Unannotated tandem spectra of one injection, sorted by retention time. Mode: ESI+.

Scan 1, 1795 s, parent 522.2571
71.0897   9
113.1309   11
121.1014   8
135.0720   13
135.0844   27
148.1214   12
149.0900   23
149.0977   9
163.1446   38
191.1395   100
194.9353   11
216.1176   11
246.0994   12
246.1160   16
281.0531   4
284.0374   4
284.0528   9
293.1148   9
487.3417   17

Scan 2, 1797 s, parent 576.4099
57.0728   10
71.0879   9
73.0655   20
121.0630   11
147.1032   100
149.0842   17
165.0888   39
185.1213   5
227.1202   10
227.1415   10
277.2084   23
277.2245   23
283.1456   23
559.3560   24
559.4014   52

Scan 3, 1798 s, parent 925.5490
89.0644   2
133.0839   3
134.0919   3
224.1114   1
328.1934   4
890.5054   17
890.5268   6
925.5385   100

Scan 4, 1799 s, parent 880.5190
87.0428   1
105.0757   3
133.0867   5
177.1098   2
221.1329   2
249.1275   1
301.1499   2
327.1563   7
405.1968   5
405.2235   5
443.2452   3
635.3578   2
651.3763   2
741.4055   6
741.4228   2
741.4501   8
815.5294   4
845.4635   24
845.4922   11
845.5173   3
845.5573   1
880.5254   100

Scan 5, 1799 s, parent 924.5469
89.0677   2
105.0726   1
133.0945   1
309.1893   2
351.1704   2
415.2395   3
563.3126   4
785.4442   8
889.4565   7
889.5090   16
924.5460   100

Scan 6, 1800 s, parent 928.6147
131.0674   10
149.0824   7
221.1340   10
227.1236   6
397.2997   16
441.2697   23
525.3929   3
911.5619   29
911.6071   100
911.6433   23
928.6091   93

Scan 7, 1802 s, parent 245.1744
57.0737   10
87.0458   100
115.0388   45
115.0481   12
117.0689   4
120.0800   22
154.0743   9

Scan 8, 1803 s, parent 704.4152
177.1150   9
327.1591   4
405.2334   19
461.2573   8
565.2961   10
565.3213   19
669.3850   100

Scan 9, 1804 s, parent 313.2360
91.0555   3
91.0611   8
95.0876   6
123.1184   13
149.0169   7
313.2366   100

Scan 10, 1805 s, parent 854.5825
147.1000   17
165.0982   3
227.1209   3
271.1546   3
291.2369   5
327.1918   5
525.3757   16
745.5015   7
745.5259   6
837.5034   8
837.5590   100
854.5911   44

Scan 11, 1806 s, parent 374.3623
73.0469   24
150.1139   4
207.0282   5
253.9697   17
267.9967   17
269.9838   12
330.3339   26
358.0701   100

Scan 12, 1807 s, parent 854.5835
73.0664   3
147.1010   21
203.1204   5
247.2153   5
271.1516   5
325.1934   3
525.3873   6
673.4368   3
745.4762   10
745.5275   4
837.5415   100
837.5881   17
854.5708   99

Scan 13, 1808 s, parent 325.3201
55.0576   7
57.0737   3
97.0789   8
109.1010   4
141.1060   6
201.0454   5
280.0850   13
281.2950   16
325.3214   100

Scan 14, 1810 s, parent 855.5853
75.0475   5
147.0986   19
148.1081   3
247.2032   13
292.2288   19
368.2336   5
838.5174   100
838.5495   16
838.5746   53

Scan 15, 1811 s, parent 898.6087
73.0664   8
147.1064   29
165.0914   9
569.3966   11
789.5292   100
881.5486   65
881.5678   22
881.5833   51
881.6135   22

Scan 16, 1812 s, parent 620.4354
57.0706   4
71.0858   4
75.0441   18
75.0508   5
101.0584   9
121.0618   13
147.0997   79
149.0778   61
165.0931   11
183.1007   56
221.1161   26
221.1388   80
247.2132   9
289.1944   10
347.2532   39
365.2747   23
437.3165   6
437.3326   19
603.3672   22
603.3931   87
603.4317   100

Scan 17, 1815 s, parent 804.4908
73.0648   2
147.0931   10
233.1350   3
804.4827   100

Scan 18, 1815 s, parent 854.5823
57.0368   7
133.0846   7
147.1005   13
203.1225   12
223.1178   5
271.1523   14
295.1659   6
367.2267   15
367.2442   12
397.2947   10
525.4022   7
655.4465   11
837.5076   3
837.5359   13
837.5687   100
837.6633   3
854.5880   64

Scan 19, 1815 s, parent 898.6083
147.0988   12
275.2008   3
315.1868   7
367.2415   3
441.3288   6
881.5517   30
881.5839   79
898.6100   100

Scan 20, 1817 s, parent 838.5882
101.0590   6
131.0759   13
147.0997   3
165.0875   11
272.1505   14
291.2301   34
367.2251   81
481.3313   38
481.3730   25
793.5289   52
793.5558   16
815.5479   32
838.5906   100

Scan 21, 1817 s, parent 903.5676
903.4778   3
903.5212   29
903.5588   100
903.5864   54

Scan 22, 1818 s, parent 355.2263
73.0468   78
73.0518   26
166.0746   79
168.8707   80
250.9649   49
267.0053   100

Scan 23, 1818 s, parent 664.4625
57.0382   4
131.0756   9
149.0829   44
221.1362   40
227.1213   14
283.1447   6
291.2305   38
647.4299   100
647.4717   12
664.4590   9

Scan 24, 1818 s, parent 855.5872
147.1008   12
148.1045   4
203.1309   4
271.1582   14
272.1563   4
292.2381   6
295.1762   15
335.2476   4
367.2143   6
367.2402   4
398.3044   6
526.3770   4
838.5579   100

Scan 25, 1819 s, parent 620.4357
57.0749   8
131.0710   6
149.0826   41
159.0769   7
183.0946   21
183.1007   4
221.1335   79
239.1196   22
239.1350   20
347.2429   10
347.2678   5
365.2722   21
437.2835   12
437.3140   29
437.3323   23
603.3963   100
603.4289   86
620.4385   28

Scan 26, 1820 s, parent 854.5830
131.0687   4
147.1034   10
149.0826   3
203.1310   6
221.1373   3
271.1577   9
291.2336   5
295.1830   4
327.1746   6
335.2587   4
367.2319   23
397.2785   3
397.2916   5
525.3572   5
525.3886   10
837.5510   100
837.6117   6
854.5793   78

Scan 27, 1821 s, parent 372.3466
73.0484   36
101.0611   5
129.0589   7
147.0613   10
148.0673   5
149.0421   12
222.9370   8
248.9880   5
249.9818   19
249.9949   13
250.9701   22
251.9674   47
265.0063   5
266.0170   12
266.9991   29
267.9781   5
268.0000   100
282.0475   5
282.0616   7
341.0826   8
356.0743   39
372.3434   8

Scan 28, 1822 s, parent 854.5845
147.0923   3
147.1031   12
271.1542   9
291.2363   4
335.2388   3
367.2228   5
367.2345   8
397.2812   4
453.3395   4
525.3727   19
745.5021   6
837.5448   100
837.5850   24
854.5720   79

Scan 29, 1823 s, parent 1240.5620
155.0719   4
241.1093   6
241.1194   1
259.1018   1
327.1432   9
345.1344   1
345.1516   4
413.1663   9
431.2014   2
499.2274   4
517.2143   2
535.2330   1
603.2660   4
689.3027   3
1223.5066   10
1240.5554   100

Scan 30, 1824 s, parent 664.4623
57.0349   6
75.0392   5
75.0479   5
101.0626   11
121.0630   14
131.0714   23
149.0783   36
165.0920   12
221.1330   54
227.1338   20
261.2199   7
283.1375   13
283.1550   10
291.2248   12
291.2362   32
391.2631   9
409.2939   19
481.3384   22
481.3606   14
647.4232   100
647.4491   43
664.4597   32

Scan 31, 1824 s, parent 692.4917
101.0575   23
149.0842   14
227.1319   8
283.1547   47
409.2873   11
647.4404   100

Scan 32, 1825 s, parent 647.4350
71.0880   4
149.0839   19
221.1413   100
227.1288   61
291.2243   35
291.2444   35
481.3375   33
647.4303   51

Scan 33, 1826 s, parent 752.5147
101.0518   4
131.0721   9
149.0797   28
165.0862   7
221.1386   27
247.2007   4
259.1961   4
291.2281   9
315.1867   14
317.2360   6
441.3040   11
441.3326   8
497.3430   14
569.3927   16
569.4023   8
569.4124   10
735.4275   5
735.4832   100
735.5166   25

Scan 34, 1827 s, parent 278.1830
55.9376   7
56.8991   7
56.9465   3
57.0759   24
154.0750   17
180.1117   24
219.1740   96
236.1708   100

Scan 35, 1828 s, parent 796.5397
149.0747   10
165.0929   11
221.1442   4
277.1696   5
291.2245   14
485.3382   44
779.4623   100
779.5178   25
779.5323   61
796.5310   54

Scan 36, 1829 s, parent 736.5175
149.0803   92
221.1338   100
221.1453   12
271.1596   42
525.3600   58
691.4274   22
691.4602   99
719.4639   68
719.5063   90

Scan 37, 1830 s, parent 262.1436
56.9638   13
91.0545   6
187.0985   14
203.1323   48
214.2097   12
246.1122   100
247.1205   21
247.1385   3

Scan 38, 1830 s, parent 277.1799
57.0768   9
84.9587   3
105.0715   5
157.0948   6
159.0854   4
161.1349   4
179.1036   42
219.1256   5
219.1496   3
235.1701   100
249.1593   5
277.1774   39

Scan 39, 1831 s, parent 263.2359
77.0380   5
105.0329   12
146.0567   14
263.2332   100

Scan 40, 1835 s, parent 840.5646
75.0475   1
149.0807   8
209.1201   2
221.1390   8
291.2332   11
823.4730   2
823.5395   33
823.5740   5
840.5637   100

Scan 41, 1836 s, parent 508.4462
196.1308   5
196.1460   1
214.1414   4
295.3111   32
508.4474   100

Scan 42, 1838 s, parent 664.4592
89.0603   2
133.0826   2
133.0878   6
149.0800   4
165.0903   14
177.1267   4
233.1938   13
277.2068   12
277.2243   2
535.3281   2
647.4286   42
647.4557   3
647.4684   3
664.4621   100

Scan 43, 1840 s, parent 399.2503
55.0567   23
57.0741   19
59.0503   3
71.0886   7
80.9753   5
83.0851   8
98.9829   26
98.9953   7
101.0922   4
101.0994   13
125.0010   15
129.0584   7
143.0103   13
199.0721   100
299.1502   41
299.1654   44
399.2484   4

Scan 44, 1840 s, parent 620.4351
121.0610   7
133.0903   29
177.1107   25
491.2715   42
603.3992   100
603.4290   46

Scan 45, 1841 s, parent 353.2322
82.9467   22
124.0827   27
182.8738   100
294.1035   85

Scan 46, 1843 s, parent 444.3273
165.0975   23
199.0692   5
277.2238   18
299.1590   28
315.1845   100
399.2600   29
427.3120   45

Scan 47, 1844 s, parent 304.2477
58.0667   25
91.0568   95
113.0612   20
143.8582   11
172.8654   43
212.2342   100
213.9992   11
262.8638   6

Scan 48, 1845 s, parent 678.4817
147.1020   56
291.2220   4
661.4459   100

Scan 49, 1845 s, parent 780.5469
131.0710   5
147.1048   8
221.1462   19
271.1462   11
763.4592   18
763.4905   28
763.5134   100

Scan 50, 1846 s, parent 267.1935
56.9683   14
77.0407   17
80.9759   9
84.9606   9
87.0448   4
98.9765   14
98.9873   7
105.0328   24
149.0610   80
156.8801   9
156.8927   71
184.8814   100
250.9560   8
267.1955   44

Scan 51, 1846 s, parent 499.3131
77.0379   6
89.0583   14
101.0753   7
105.0711   100
133.0936   42
209.1384   42
269.1451   59
309.1939   25
397.2305   58
499.3097   48

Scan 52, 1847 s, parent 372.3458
73.0466   32
74.0509   10
129.0560   7
134.0093   8
147.0741   12
149.0489   12
179.9646   11
205.0070   8
208.0342   7
248.9910   9
249.9842   42
250.9738   22
251.9670   45
265.0155   16
267.0002   51
268.0011   100
269.9686   21
281.0540   10
282.0522   36
355.0824   10
355.1173   31
356.0642   39

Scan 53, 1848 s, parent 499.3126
77.0417   5
105.0715   100

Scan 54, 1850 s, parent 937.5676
133.0825   4
225.1273   2
226.1289   3
313.1703   6
373.2206   3
399.2198   4
920.5165   14
920.6009   3
937.5793   100

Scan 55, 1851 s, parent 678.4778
73.0670   19
91.0579   9
147.1021   75
165.0849   6
165.0953   6
177.1219   9
189.1136   3
247.1965   4
291.2297   38
315.2010   17
371.2001   27
441.2979   10
441.3217   15
441.3412   20
497.3526   16
569.3968   25
661.4405   100
661.4825   70
678.4700   98

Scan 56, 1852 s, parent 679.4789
55.0561   4
57.0369   7
73.0654   8
89.0663   7
101.0629   6
121.0694   8
133.0911   6
147.0983   36
148.0997   3
272.1597   24
292.2381   29
316.1925   10
442.3091   16
662.4180   5
662.4509   72
662.4829   22
679.4709   100

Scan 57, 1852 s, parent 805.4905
105.0718   4
133.0870   4
134.0934   4
225.1168   11
252.1467   1
788.4456   30
788.4725   23
805.4834   100

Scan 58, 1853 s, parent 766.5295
147.1055   17
165.0868   5
291.2380   7
749.4935   62
749.5198   11
749.5409   11
766.5399   100

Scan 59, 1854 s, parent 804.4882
89.0600   3
105.0685   4
133.0858   3
147.0786   1
175.0997   2
177.1106   2
209.1220   1
221.1264   1
225.1274   8
251.1450   1
267.1368   2
269.1396   1
299.1886   2
373.2045   3
373.2249   4
417.2430   1
683.3799   3
683.4243   5
787.4566   18
787.4921   5
801.9030   2
804.4838   100

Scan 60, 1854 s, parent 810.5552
73.0648   8
147.1044   72
247.1953   100
793.5364   51
793.5612   79
793.5746   51

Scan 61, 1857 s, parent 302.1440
56.9678   7
70.0635   1
71.9538   3
82.9807   3
111.0057   2
113.0288   13
117.0050   6
144.9957   10
147.9766   8
160.9895   44
204.9745   7
217.0366   9
217.0528   23
261.0259   5
261.0404   21
261.0540   5
284.2920   3
302.1424   100

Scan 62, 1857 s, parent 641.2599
217.0574   14
261.0329   100
261.0483   37
363.1100   96

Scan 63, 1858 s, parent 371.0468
73.0482   31
111.0434   4
129.0537   4
133.0136   4
149.0435   3
178.9642   5
191.0000   4
207.0006   4
207.0341   5
222.9368   9
248.9905   13
250.9677   47
252.9472   3
265.0215   11
266.9991   100
268.9784   6
281.0484   20
355.0704   36

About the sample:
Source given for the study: vinegar
Mass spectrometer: Agilent 5977B,  TripleTOF5600
This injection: material: commercial vinegar
Study: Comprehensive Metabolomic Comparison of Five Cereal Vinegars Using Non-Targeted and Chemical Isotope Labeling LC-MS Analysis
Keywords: GC-MS, LC-MS
Accession: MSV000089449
